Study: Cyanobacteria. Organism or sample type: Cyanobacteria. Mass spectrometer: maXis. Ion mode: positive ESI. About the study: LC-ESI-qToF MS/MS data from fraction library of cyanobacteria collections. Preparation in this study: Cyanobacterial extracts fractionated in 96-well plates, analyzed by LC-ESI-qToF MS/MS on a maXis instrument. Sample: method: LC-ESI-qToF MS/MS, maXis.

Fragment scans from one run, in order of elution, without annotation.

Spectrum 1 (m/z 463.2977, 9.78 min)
90.976 = 44.3,
139.040 = 65.9,
192.006 = 60.2,
198.107 = 45.4,
219.084 = 40.9,
222.117 = 48.9,
226.947 = 100.0,
240.144 = 65.9,
242.282 = 46.6,
252.969 = 45.4,
275.154 = 42.0,
308.105 = 42.0,
332.218 = 62.5,
351.174 = 44.3,
364.318 = 45.4,
364.926 = 40.9,
375.360 = 51.1,
386.982 = 71.6,
396.464 = 42.0,
400.269 = 60.2,
444.349 = 45.4,
450.440 = 40.9

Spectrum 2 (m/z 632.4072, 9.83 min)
158.965 = 14.7,
226.953 = 31.8,
226.981 = 15.3,
227.960 = 13.3,
288.920 = 15.6,
362.927 = 20.8,
430.802 = 13.3,
430.910 = 26.3,
473.225 = 21.1,
487.249 = 16.2,
498.906 = 14.5,
508.040 = 18.2,
531.249 = 13.6,
545.249 = 13.3,
549.293 = 13.9,
559.270 = 100.0,
563.347 = 14.7,
587.261 = 26.9,
598.406 = 16.2,
619.298 = 25.1,
630.890 = 14.2,
632.408 = 15.0

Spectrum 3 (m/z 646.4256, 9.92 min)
459.216 = 6.4,
473.232 = 14.9,
475.207 = 4.6,
503.241 = 12.5,
513.237 = 4.2,
517.219 = 4.4,
531.236 = 5.3,
549.289 = 6.8,
559.269 = 100.0,
560.267 = 4.2,
578.285 = 4.5,
579.296 = 5.2,
587.263 = 19.7,
605.276 = 6.1,
633.307 = 31.2,
634.309 = 4.2,
646.424 = 11.5

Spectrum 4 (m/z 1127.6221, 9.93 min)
226.952 = 15.3,
228.958 = 7.8,
317.138 = 9.7,
444.382 = 7.2,
456.849 = 11.9,
463.509 = 8.4,
477.322 = 9.8,
517.254 = 7.6,
556.163 = 9.1,
585.158 = 7.9,
586.411 = 9.0,
619.097 = 7.2,
638.294 = 7.6,
648.492 = 7.9,
673.298 = 100.0,
674.302 = 71.4,
675.299 = 19.5,
676.313 = 7.8,
676.491 = 7.6,
678.792 = 7.9,
690.273 = 7.4,
1063.941 = 7.8

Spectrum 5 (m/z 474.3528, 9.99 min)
153.053 = 15.2,
167.075 = 7.0,
171.064 = 10.3,
249.065 = 14.4,
250.072 = 14.7,
268.946 = 6.5,
305.130 = 19.2,
305.369 = 6.6,
306.138 = 7.8,
361.192 = 16.5,
362.206 = 10.7,
363.237 = 7.0,
373.158 = 6.6,
413.263 = 8.4,
414.275 = 8.8,
417.257 = 32.3,
418.259 = 16.4,
419.264 = 6.6,
459.781 = 7.1,
472.270 = 10.5,
472.330 = 7.4,
474.355 = 100.0

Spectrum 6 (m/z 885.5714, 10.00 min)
301.143 = 5.2,
413.266 = 39.0,
414.269 = 8.5,
494.564 = 39.3,
495.299 = 100.0,
495.571 = 12.9,
496.302 = 32.1,
885.578 = 8.8

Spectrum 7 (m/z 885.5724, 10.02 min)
158.964 = 7.2,
226.951 = 10.3,
320.874 = 4.0,
413.264 = 40.9,
414.269 = 12.8,
415.281 = 5.4,
494.563 = 63.6,
494.945 = 4.5,
495.298 = 100.0,
495.568 = 41.7,
495.720 = 5.4,
496.304 = 34.8,
496.576 = 9.1,
602.366 = 7.3,
677.512 = 4.6,
885.577 = 8.1

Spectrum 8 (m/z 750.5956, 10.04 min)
171.007 = 4.4,
301.143 = 8.1,
360.321 = 4.4,
391.283 = 10.2,
413.265 = 100.0,
414.268 = 21.3,
415.276 = 5.0,
709.378 = 14.2,
710.382 = 5.7,
711.382 = 8.7

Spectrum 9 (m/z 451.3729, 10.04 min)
135.102 = 5.8,
136.117 = 7.3,
153.055 = 6.7,
164.982 = 5.5,
171.006 = 6.2,
171.065 = 6.0,
210.111 = 19.9,
226.945 = 5.4,
228.122 = 6.4,
284.824 = 6.2,
313.114 = 7.2,
320.878 = 6.4,
321.320 = 10.9,
324.288 = 5.3,
381.302 = 8.9,
382.300 = 5.4,
384.886 = 5.5,
391.298 = 5.5,
413.265 = 100.0,
414.266 = 17.9,
448.347 = 8.1,
451.375 = 50.2

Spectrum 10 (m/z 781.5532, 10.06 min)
301.145 = 6.9,
302.147 = 4.1,
391.281 = 71.5,
392.284 = 21.9,
393.288 = 4.8,
413.266 = 100.0,
414.268 = 29.5

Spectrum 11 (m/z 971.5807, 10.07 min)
226.949 = 16.6,
413.266 = 15.2,
430.909 = 16.4,
443.233 = 12.4,
473.244 = 11.8,
603.220 = 10.8,
677.400 = 13.2,
678.363 = 12.8,
694.372 = 14.0,
695.372 = 13.4,
702.874 = 21.0,
703.416 = 28.5,
733.459 = 13.2,
766.415 = 11.2,
767.445 = 11.4,
895.547 = 11.6,
923.562 = 11.8,
924.561 = 11.2,
938.587 = 62.1,
939.589 = 48.1,
940.595 = 20.0,
971.587 = 100.0

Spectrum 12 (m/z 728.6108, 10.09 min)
124.115 = 5.6,
156.983 = 5.9,
226.948 = 12.5,
252.879 = 7.7,
275.154 = 5.3,
279.161 = 5.8,
306.737 = 5.2,
320.864 = 5.6,
359.087 = 5.6,
391.282 = 100.0,
392.287 = 36.7,
393.290 = 13.5,
403.401 = 5.9,
413.258 = 10.0,
430.911 = 5.6,
524.826 = 7.5,
587.511 = 5.4,
590.864 = 6.1,
591.188 = 7.0,
629.811 = 5.4,
660.806 = 9.0,
726.552 = 5.3

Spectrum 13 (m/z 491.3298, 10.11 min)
167.072 = 23.2,
223.118 = 18.3,
226.952 = 29.1,
235.132 = 17.0,
242.252 = 18.7,
242.290 = 22.0,
250.118 = 19.1,
288.920 = 32.0,
289.800 = 19.5,
316.763 = 18.7,
353.202 = 20.3,
356.249 = 18.7,
376.912 = 18.7,
391.284 = 54.0,
413.263 = 29.9,
429.246 = 17.8,
451.353 = 18.7,
471.791 = 30.3,
479.399 = 17.8,
488.317 = 21.2,
489.309 = 17.4,
491.335 = 100.0

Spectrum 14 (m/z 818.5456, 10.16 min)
114.057 = 5.5,
198.155 = 5.4,
264.115 = 5.3,
282.171 = 6.1,
344.969 = 5.0,
355.259 = 5.6,
395.250 = 8.1,
396.262 = 5.1,
413.269 = 5.0,
414.287 = 5.2,
451.375 = 5.1,
487.277 = 7.4,
505.302 = 5.9,
505.314 = 6.6,
618.372 = 100.0,
619.373 = 50.3,
619.500 = 5.2,
620.377 = 17.8,
705.819 = 6.0,
815.078 = 7.3,
816.566 = 5.9,
818.550 = 34.4

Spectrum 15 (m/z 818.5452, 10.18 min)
102.978 = 8.4,
196.165 = 6.3,
206.118 = 6.6,
225.171 = 8.7,
226.951 = 9.6,
246.156 = 6.3,
264.121 = 6.3,
360.178 = 12.0,
377.207 = 12.8,
378.192 = 8.4,
395.249 = 12.2,
425.377 = 7.3,
478.316 = 6.6,
486.350 = 8.8,
487.281 = 8.6,
506.287 = 7.8,
618.372 = 100.0,
619.374 = 43.3,
619.514 = 6.9,
620.379 = 12.8,
814.575 = 7.0,
818.549 = 79.7

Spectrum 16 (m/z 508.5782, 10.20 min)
81.099 = 4.1,
139.072 = 3.2,
166.086 = 3.5,
197.871 = 4.4,
226.950 = 4.4,
254.300 = 3.1,
256.257 = 4.6,
285.304 = 3.6,
288.924 = 3.2,
336.208 = 3.3,
347.360 = 3.0,
358.144 = 2.9,
369.097 = 3.7,
379.210 = 3.0,
390.852 = 2.9,
471.803 = 4.0,
474.509 = 3.3,
489.791 = 3.0,
505.315 = 6.2,
505.570 = 3.3,
506.347 = 3.0,
508.578 = 100.0

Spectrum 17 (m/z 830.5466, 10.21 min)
210.150 = 23.9,
225.176 = 23.4,
226.948 = 100.0,
247.152 = 26.8,
288.930 = 23.4,
301.047 = 27.8,
333.717 = 22.4,
334.237 = 99.5,
338.178 = 26.8,
352.244 = 22.9,
363.190 = 22.9,
377.245 = 22.9,
448.303 = 34.6,
448.878 = 23.4,
449.302 = 23.4,
451.255 = 31.7,
556.858 = 22.9,
575.400 = 53.7,
604.357 = 48.8,
605.365 = 33.2,
621.481 = 22.4,
633.378 = 42.9

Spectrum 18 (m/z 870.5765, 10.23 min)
158.966 = 11.4,
173.141 = 10.3,
178.089 = 14.1,
202.124 = 12.2,
264.127 = 12.2,
272.207 = 12.7,
305.098 = 25.7,
334.172 = 12.0,
378.190 = 18.1,
418.836 = 11.6,
480.548 = 20.0,
486.360 = 14.3,
505.293 = 11.4,
532.443 = 10.5,
599.784 = 12.0,
618.372 = 100.0,
619.375 = 44.3,
620.385 = 13.1,
812.613 = 16.2,
815.563 = 13.3,
868.556 = 13.7,
870.584 = 46.2

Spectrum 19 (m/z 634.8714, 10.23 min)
158.964 = 69.9,
167.905 = 26.1,
219.214 = 29.0,
226.948 = 100.0,
259.170 = 25.0,
263.123 = 24.4,
264.131 = 50.0,
309.252 = 25.0,
362.926 = 89.2,
430.907 = 76.7,
433.922 = 31.2,
498.906 = 34.1,
501.752 = 25.0,
517.305 = 25.0,
530.360 = 26.1,
561.282 = 38.6,
562.297 = 44.3,
566.890 = 29.0,
589.273 = 32.4,
608.298 = 29.5,
618.850 = 27.8,
632.453 = 30.7

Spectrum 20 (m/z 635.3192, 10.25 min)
158.962 = 8.4,
226.952 = 10.0,
362.927 = 7.0,
408.164 = 2.7,
430.914 = 6.6,
431.198 = 3.9,
460.224 = 8.2,
461.231 = 3.1,
462.235 = 6.5,
473.231 = 4.5,
498.902 = 3.3,
520.276 = 3.9,
533.253 = 5.4,
535.272 = 3.8,
561.286 = 28.4,
562.284 = 10.3,
563.297 = 6.4,
564.305 = 6.2,
590.279 = 3.1,
606.265 = 2.8,
633.420 = 7.3,
635.323 = 100.0

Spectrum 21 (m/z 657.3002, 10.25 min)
167.961 = 8.3,
175.918 = 8.7,
199.133 = 8.9,
217.109 = 8.5,
226.948 = 9.1,
270.987 = 8.3,
271.134 = 8.5,
310.160 = 19.0,
320.867 = 8.9,
337.937 = 8.9,
418.273 = 8.1,
460.802 = 8.3,
467.792 = 8.7,
522.123 = 8.3,
538.379 = 9.1,
561.283 = 14.8,
585.276 = 16.3,
587.511 = 8.3,
598.408 = 14.8,
652.971 = 8.3,
653.301 = 8.5,
657.301 = 100.0

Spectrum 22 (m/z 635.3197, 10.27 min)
158.964 = 6.5,
226.952 = 13.9,
294.939 = 3.3,
362.927 = 6.6,
430.913 = 8.4,
460.220 = 5.1,
461.231 = 6.0,
473.238 = 3.6,
489.281 = 2.9,
498.902 = 3.8,
504.235 = 2.9,
561.284 = 22.6,
562.293 = 12.0,
563.299 = 9.8,
564.306 = 7.7,
589.281 = 3.6,
607.308 = 5.1,
618.355 = 2.8,
632.393 = 3.9,
632.437 = 3.1,
633.427 = 3.0,
635.324 = 100.0

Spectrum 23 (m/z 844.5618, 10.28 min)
158.962 = 5.6,
207.063 = 5.5,
224.156 = 5.9,
226.950 = 6.3,
263.132 = 5.6,
264.331 = 7.8,
282.167 = 6.7,
360.189 = 5.6,
377.207 = 12.2,
463.270 = 8.5,
465.281 = 5.4,
487.266 = 7.0,
490.291 = 6.2,
500.308 = 5.8,
506.294 = 8.5,
540.875 = 5.5,
575.402 = 6.2,
615.601 = 6.7,
618.374 = 100.0,
619.378 = 40.9,
760.885 = 5.7,
844.571 = 44.4

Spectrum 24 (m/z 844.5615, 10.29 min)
226.950 = 4.7,
246.109 = 7.4,
264.157 = 6.0,
377.205 = 6.6,
378.191 = 8.5,
505.291 = 7.0,
618.373 = 100.0,
619.376 = 45.6,
620.380 = 10.3,
844.566 = 70.0

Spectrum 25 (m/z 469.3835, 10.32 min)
248.826 = 1.8,
255.272 = 1.8,
265.957 = 3.1,
277.960 = 1.9,
284.822 = 1.9,
323.249 = 1.8,
333.004 = 1.8,
345.253 = 1.9,
391.291 = 2.2,
400.854 = 1.9,
403.140 = 2.3,
410.357 = 2.2,
414.468 = 2.1,
432.326 = 1.8,
450.359 = 1.8,
456.989 = 2.1,
466.533 = 42.3,
467.307 = 3.9,
467.386 = 1.9,
467.537 = 36.7,
467.788 = 2.3,
469.387 = 100.0

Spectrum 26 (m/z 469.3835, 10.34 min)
175.955 = 3.2,
200.966 = 3.6,
215.107 = 3.9,
226.957 = 4.8,
235.125 = 2.8,
310.878 = 3.2,
336.347 = 2.8,
416.407 = 3.1,
421.990 = 2.8,
434.398 = 3.0,
465.530 = 3.1,
466.534 = 66.5,
467.535 = 49.4,
467.795 = 6.0,
469.386 = 100.0

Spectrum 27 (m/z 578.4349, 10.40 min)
208.110 = 6.8,
208.139 = 7.5,
211.104 = 7.8,
226.953 = 13.4,
248.117 = 6.8,
252.892 = 8.4,
306.882 = 6.7,
307.201 = 6.7,
362.925 = 9.1,
370.954 = 7.3,
372.931 = 6.7,
399.230 = 7.5,
444.874 = 8.6,
463.766 = 6.8,
476.231 = 7.2,
509.293 = 6.7,
569.706 = 7.0,
575.420 = 15.8,
576.397 = 18.8,
576.486 = 7.5,
576.892 = 8.6,
578.437 = 100.0

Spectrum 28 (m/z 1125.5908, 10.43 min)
226.952 = 9.7,
294.946 = 6.0,
379.932 = 4.4,
435.378 = 4.2,
467.538 = 4.2,
477.327 = 4.9,
525.549 = 4.2,
562.292 = 5.2,
563.302 = 100.0,
564.301 = 47.6,
565.312 = 13.3,
566.562 = 4.3,
567.329 = 6.1,
663.382 = 4.3,
1068.374 = 4.7

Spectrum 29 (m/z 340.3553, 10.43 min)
46.049 = 3.8,
134.995 = 4.5,
143.127 = 5.0,
144.138 = 3.7,
156.134 = 3.9,
179.207 = 5.4,
224.025 = 6.2,
224.198 = 5.9,
226.879 = 3.5,
303.314 = 4.2,
321.320 = 6.2,
338.114 = 3.9,
338.339 = 17.9,
340.355 = 100.0

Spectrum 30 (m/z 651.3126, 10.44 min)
226.951 = 21.9,
282.317 = 10.1,
283.260 = 8.4,
297.288 = 10.5,
310.279 = 8.7,
379.920 = 11.0,
454.279 = 9.6,
454.377 = 8.7,
463.257 = 8.4,
486.353 = 8.4,
488.229 = 8.7,
559.265 = 10.8,
560.282 = 11.3,
562.309 = 8.9,
564.279 = 12.5,
578.288 = 39.2,
579.299 = 26.7,
585.281 = 19.0,
587.497 = 18.3,
633.300 = 9.4,
648.455 = 12.4,
651.319 = 100.0
